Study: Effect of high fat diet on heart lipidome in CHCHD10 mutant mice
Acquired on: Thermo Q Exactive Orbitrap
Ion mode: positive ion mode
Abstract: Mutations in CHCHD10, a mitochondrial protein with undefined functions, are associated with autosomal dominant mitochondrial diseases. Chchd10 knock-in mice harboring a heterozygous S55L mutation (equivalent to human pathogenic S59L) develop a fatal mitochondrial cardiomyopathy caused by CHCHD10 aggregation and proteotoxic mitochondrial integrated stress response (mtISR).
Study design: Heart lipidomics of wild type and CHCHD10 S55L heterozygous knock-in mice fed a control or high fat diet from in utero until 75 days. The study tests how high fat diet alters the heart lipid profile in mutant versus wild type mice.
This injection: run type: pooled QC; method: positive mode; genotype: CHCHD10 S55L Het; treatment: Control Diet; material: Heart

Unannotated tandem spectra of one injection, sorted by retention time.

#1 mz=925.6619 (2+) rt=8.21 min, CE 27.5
{"data": [[1381.995, 5], [862.089, 4], [654.264, 4], [452.094, 4], [444.729, 4], [415.561, 3], [236.494, 4], [232.513, 4], [227.120, 4], [203.127, 4], [185.173, 4], [174.419, 3], [146.381, 4], [119.019, 3], [117.091, 13], [112.998, 4], [91.812, 4], [87.044, 100], [85.400, 3], [77.319, 3], [72.293, 3], [69.318, 3], [65.992, 3], [59.049, 46]]}

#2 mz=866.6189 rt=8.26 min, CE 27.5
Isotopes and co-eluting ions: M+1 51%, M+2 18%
{"data": [[801.902, 4], [315.669, 3], [309.278, 100], [259.154, 4], [215.127, 56], [199.132, 4], [197.117, 4], [184.073, 17], [104.107, 6], [96.985, 3], [89.060, 3], [51.988, 3]]}

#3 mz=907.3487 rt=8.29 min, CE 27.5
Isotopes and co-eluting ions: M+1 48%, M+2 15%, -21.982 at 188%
{"data": [[907.347, 100], [865.601, 9], [554.446, 8], [294.109, 8], [239.097, 12], [224.250, 7], [212.120, 9], [184.073, 32], [104.106, 11]]}

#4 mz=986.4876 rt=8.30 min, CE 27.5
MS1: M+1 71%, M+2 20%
{"data": [[800.692, 1], [642.071, 1], [102.128, 100], [60.081, 5]]}

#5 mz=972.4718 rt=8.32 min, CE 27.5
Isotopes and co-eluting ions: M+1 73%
{"data": [[104.107, 1], [88.112, 100]]}

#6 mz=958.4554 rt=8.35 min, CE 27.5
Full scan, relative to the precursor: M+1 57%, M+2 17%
{"data": [[804.988, 2], [648.289, 2], [626.054, 2], [503.826, 2], [238.112, 2], [122.121, 1], [119.086, 2], [90.974, 1], [87.060, 2], [74.096, 100]]}

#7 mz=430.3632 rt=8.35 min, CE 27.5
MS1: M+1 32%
{"data": [[311.294, 100], [117.900, 56], [95.085, 54], [60.081, 67]]}

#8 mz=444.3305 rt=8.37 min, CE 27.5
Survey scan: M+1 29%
{"data": [[444.330, 55], [378.010, 2], [377.662, 2], [359.028, 4], [343.195, 8], [91.057, 3], [74.096, 4], [59.061, 100]]}

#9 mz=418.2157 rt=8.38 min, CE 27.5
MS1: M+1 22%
{"data": [[359.166, 100], [350.215, 52], [239.037, 57], [227.035, 31], [183.981, 12], [155.987, 10], [90.948, 9], [73.023, 6], [72.909, 6], [71.086, 6], [55.935, 47]]}

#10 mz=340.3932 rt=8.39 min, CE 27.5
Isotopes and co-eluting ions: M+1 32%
{"data": [[340.393, 100], [221.116, 1], [161.995, 1], [147.013, 1], [109.101, 1], [95.085, 1], [89.927, 1], [81.070, 1], [57.034, 1]]}

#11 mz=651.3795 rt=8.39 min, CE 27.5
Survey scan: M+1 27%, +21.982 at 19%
{"data": [[623.374, 3], [554.402, 4], [553.402, 100], [473.654, 3], [359.105, 4], [355.299, 3], [309.278, 12], [261.127, 59], [243.116, 4], [184.096, 11], [184.073, 5], [183.042, 12], [162.097, 3], [159.059, 4], [142.085, 3], [133.086, 3], [79.046, 2], [55.920, 2]]}

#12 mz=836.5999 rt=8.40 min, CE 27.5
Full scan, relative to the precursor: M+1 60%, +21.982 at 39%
{"data": [[767.919, 1], [462.197, 1], [184.073, 100], [184.049, 1], [104.107, 2], [86.096, 2]]}

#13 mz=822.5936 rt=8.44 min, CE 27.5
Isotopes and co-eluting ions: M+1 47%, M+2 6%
{"data": [[485.776, 3], [412.104, 3], [400.061, 3], [350.051, 3], [349.211, 5], [338.345, 3], [309.278, 100], [303.179, 5], [259.153, 5], [215.128, 73], [199.132, 4], [197.117, 3], [184.073, 56], [114.072, 3], [97.101, 4], [95.085, 3], [84.071, 2]]}

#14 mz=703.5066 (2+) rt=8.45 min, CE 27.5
{"data": [[900.561, 6], [635.839, 5], [248.427, 6], [238.255, 5], [185.077, 8], [184.073, 100], [177.112, 9], [176.722, 5], [155.099, 6], [133.086, 48], [102.068, 7], [89.060, 96], [87.044, 12], [86.294, 6], [78.342, 4], [71.085, 7], [68.090, 5], [63.599, 4], [62.788, 5], [60.239, 4], [58.384, 5], [57.838, 4], [57.070, 7], [52.108, 5]]}

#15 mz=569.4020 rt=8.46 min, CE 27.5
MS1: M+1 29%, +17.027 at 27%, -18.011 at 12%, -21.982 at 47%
{"data": [[569.401, 100], [407.228, 1], [370.668, 1], [184.074, 2], [124.968, 1], [112.934, 1], [102.127, 2], [88.112, 1]]}

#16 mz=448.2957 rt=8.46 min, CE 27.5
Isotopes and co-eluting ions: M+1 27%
{"data": [[402.289, 7], [369.278, 5], [364.274, 10], [346.264, 100], [328.253, 18], [328.220, 2], [266.203, 1], [100.979, 1], [71.086, 2], [69.033, 2], [67.087, 1], [66.077, 1]]}

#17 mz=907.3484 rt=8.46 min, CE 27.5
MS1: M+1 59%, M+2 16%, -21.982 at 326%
{"data": [[907.347, 100], [699.539, 3], [648.086, 3], [515.196, 8], [355.071, 3], [228.750, 3], [184.074, 5], [60.082, 2]]}

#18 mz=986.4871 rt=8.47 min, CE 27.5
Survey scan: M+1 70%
{"data": [[102.128, 100], [60.081, 4]]}

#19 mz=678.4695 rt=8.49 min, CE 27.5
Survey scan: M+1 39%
{"data": [[678.469, 1], [184.073, 100], [86.096, 2]]}

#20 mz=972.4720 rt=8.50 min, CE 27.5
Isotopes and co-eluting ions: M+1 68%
{"data": [[905.959, 2], [899.062, 2], [837.020, 2], [596.018, 2], [485.893, 1], [110.870, 1], [88.112, 100], [73.952, 1]]}

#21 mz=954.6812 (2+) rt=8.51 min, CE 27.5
{"data": [[1906.278, 5], [1797.133, 6], [1698.488, 5], [1641.462, 6], [575.779, 5], [489.314, 5], [446.273, 6], [445.270, 6], [427.258, 5], [293.835, 5], [291.883, 5], [225.636, 4], [184.988, 4], [180.159, 4], [175.133, 6], [135.900, 4], [124.364, 4], [117.091, 17], [102.444, 4], [91.810, 17], [87.044, 100], [74.878, 4], [59.049, 34], [57.034, 6]]}

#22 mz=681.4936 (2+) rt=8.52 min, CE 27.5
{"data": [[914.850, 5], [688.029, 6], [265.967, 5], [221.137, 6], [218.062, 5], [204.205, 5], [196.365, 5], [184.073, 7], [177.112, 28], [155.145, 5], [155.099, 6], [134.910, 5], [133.086, 56], [124.081, 5], [117.091, 27], [113.841, 5], [97.101, 4], [89.060, 100], [87.044, 20], [86.749, 4], [85.101, 8], [73.065, 6], [72.101, 5], [71.085, 6], [70.509, 4], [59.049, 25], [57.070, 8]]}

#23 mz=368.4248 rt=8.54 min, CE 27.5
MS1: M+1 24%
{"data": [[368.424, 100], [323.329, 1], [180.903, 1], [166.098, 1], [120.055, 1], [111.117, 1], [109.050, 1], [105.026, 1], [101.059, 2], [83.085, 1], [80.948, 1], [69.070, 1], [59.049, 1], [57.070, 1]]}

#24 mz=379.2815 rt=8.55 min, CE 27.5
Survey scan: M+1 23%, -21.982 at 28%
{"data": [[379.281, 100], [355.365, 10], [317.136, 9], [250.039, 8], [203.221, 9], [89.060, 13], [88.112, 8], [69.070, 10], [55.959, 7]]}

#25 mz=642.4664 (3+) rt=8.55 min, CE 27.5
{"data": [[1570.362, 5], [972.873, 5], [408.833, 4], [398.551, 4], [359.192, 4], [299.279, 4], [291.033, 4], [242.372, 4], [206.616, 3], [180.748, 3], [178.488, 3], [177.300, 3], [175.132, 13], [124.397, 3], [117.091, 19], [115.075, 4], [102.409, 4], [102.128, 8], [94.979, 4], [91.191, 3], [89.059, 3], [87.044, 100], [77.555, 3], [76.099, 3], [64.145, 3], [63.454, 3], [63.439, 3], [59.049, 55], [57.034, 6], [55.729, 3]]}

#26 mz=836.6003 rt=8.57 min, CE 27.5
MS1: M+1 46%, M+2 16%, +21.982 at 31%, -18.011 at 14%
{"data": [[633.250, 1], [510.295, 2], [445.513, 1], [185.078, 2], [184.073, 100], [99.853, 1], [86.096, 2]]}

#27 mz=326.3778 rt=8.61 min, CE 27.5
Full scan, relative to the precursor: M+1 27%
{"data": [[326.377, 100], [289.939, 1], [285.037, 1], [262.061, 1], [250.999, 1], [244.290, 1], [244.048, 1], [244.011, 1], [219.174, 1], [216.782, 1], [174.992, 10], [125.909, 1], [116.995, 1], [103.907, 1], [98.984, 39], [66.940, 1], [62.060, 5]]}

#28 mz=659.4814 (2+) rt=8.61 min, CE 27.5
{"data": [[567.677, 6], [326.849, 5], [281.602, 4], [185.781, 5], [177.112, 28], [153.229, 4], [142.772, 5], [133.086, 57], [117.091, 6], [89.185, 4], [89.060, 100], [85.101, 8], [76.394, 4], [73.065, 6], [71.085, 10], [64.246, 4], [57.140, 3], [57.070, 8]]}

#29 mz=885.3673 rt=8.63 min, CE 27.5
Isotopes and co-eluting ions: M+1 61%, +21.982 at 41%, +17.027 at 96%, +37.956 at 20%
{"data": [[689.238, 12], [649.211, 10], [418.704, 6], [350.916, 6], [350.188, 6], [309.216, 5], [301.898, 5], [301.863, 5], [251.230, 5], [184.073, 33], [119.085, 100]]}

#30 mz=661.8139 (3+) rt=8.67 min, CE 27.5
{"data": [[948.583, 5], [782.064, 5], [552.760, 6], [203.127, 5], [175.133, 8], [151.502, 4], [117.091, 30], [91.811, 5], [89.060, 5], [87.044, 100], [78.360, 4], [62.142, 4], [60.970, 3], [59.049, 53], [58.296, 4], [57.034, 4], [54.188, 4]]}

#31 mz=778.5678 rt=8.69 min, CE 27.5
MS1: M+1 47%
{"data": [[573.854, 3], [479.378, 3], [463.112, 3], [436.065, 3], [369.655, 4], [309.278, 100], [259.154, 7], [215.128, 70], [184.073, 10], [154.863, 3], [55.993, 3]]}

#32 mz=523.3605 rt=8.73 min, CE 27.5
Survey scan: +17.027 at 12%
{"data": [[523.360, 100], [360.776, 3], [325.211, 12], [316.378, 3], [313.273, 10], [312.290, 5], [310.282, 4], [267.120, 3], [211.094, 26], [185.077, 2], [184.073, 80], [114.002, 2], [104.107, 60], [90.977, 14], [86.096, 3], [80.949, 2], [62.973, 2], [60.081, 3]]}

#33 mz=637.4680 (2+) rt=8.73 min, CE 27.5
{"data": [[1061.089, 5], [1038.698, 5], [1014.833, 5], [958.190, 4], [856.904, 4], [634.853, 5], [581.236, 5], [496.407, 24], [177.112, 28], [133.086, 66], [127.148, 5], [116.426, 4], [109.101, 6], [107.177, 4], [107.070, 5], [102.068, 8], [101.966, 4], [97.101, 6], [89.060, 100], [87.044, 9], [85.101, 9], [83.668, 4], [71.086, 9], [59.337, 4], [58.606, 3], [57.070, 15]]}

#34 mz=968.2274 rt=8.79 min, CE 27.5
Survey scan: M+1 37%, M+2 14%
{"data": [[831.939, 7], [662.621, 7], [605.304, 7], [362.836, 6], [340.005, 100], [209.189, 7], [194.032, 6], [191.179, 14], [95.085, 12], [84.940, 6], [53.895, 4]]}

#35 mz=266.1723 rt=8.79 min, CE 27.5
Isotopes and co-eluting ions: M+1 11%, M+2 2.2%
{"data": [[266.172, 100], [241.091, 2], [224.091, 2], [220.166, 3], [206.044, 2], [158.948, 2], [141.126, 2], [136.061, 2], [82.973, 2]]}

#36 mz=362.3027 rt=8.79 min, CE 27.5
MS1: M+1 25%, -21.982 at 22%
{"data": [[362.302, 100], [316.005, 5], [297.893, 20], [294.024, 4], [284.037, 3], [279.157, 3], [272.798, 3], [269.896, 3], [203.083, 3], [115.047, 3]]}

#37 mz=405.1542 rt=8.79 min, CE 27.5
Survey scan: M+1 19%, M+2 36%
{"data": [[322.228, 100], [321.229, 63], [254.738, 68], [245.216, 54], [149.997, 58], [149.023, 71], [147.065, 75], [127.111, 83], [71.086, 68], [69.070, 50], [55.084, 53]]}

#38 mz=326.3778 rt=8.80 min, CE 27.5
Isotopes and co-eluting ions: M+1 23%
{"data": [[326.377, 100], [285.036, 1], [280.032, 1], [262.058, 1], [262.022, 1], [244.049, 1], [244.012, 1], [174.992, 2], [98.984, 8]]}

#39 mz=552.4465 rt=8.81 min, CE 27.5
{"data": [[534.390, 3], [297.278, 26], [184.073, 100], [104.107, 22], [89.059, 1], [86.096, 4]]}

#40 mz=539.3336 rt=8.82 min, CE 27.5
{"data": [[521.326, 20], [409.286, 34], [185.076, 18], [184.073, 100], [105.110, 13], [104.107, 58], [59.927, 44], [59.924, 14]]}
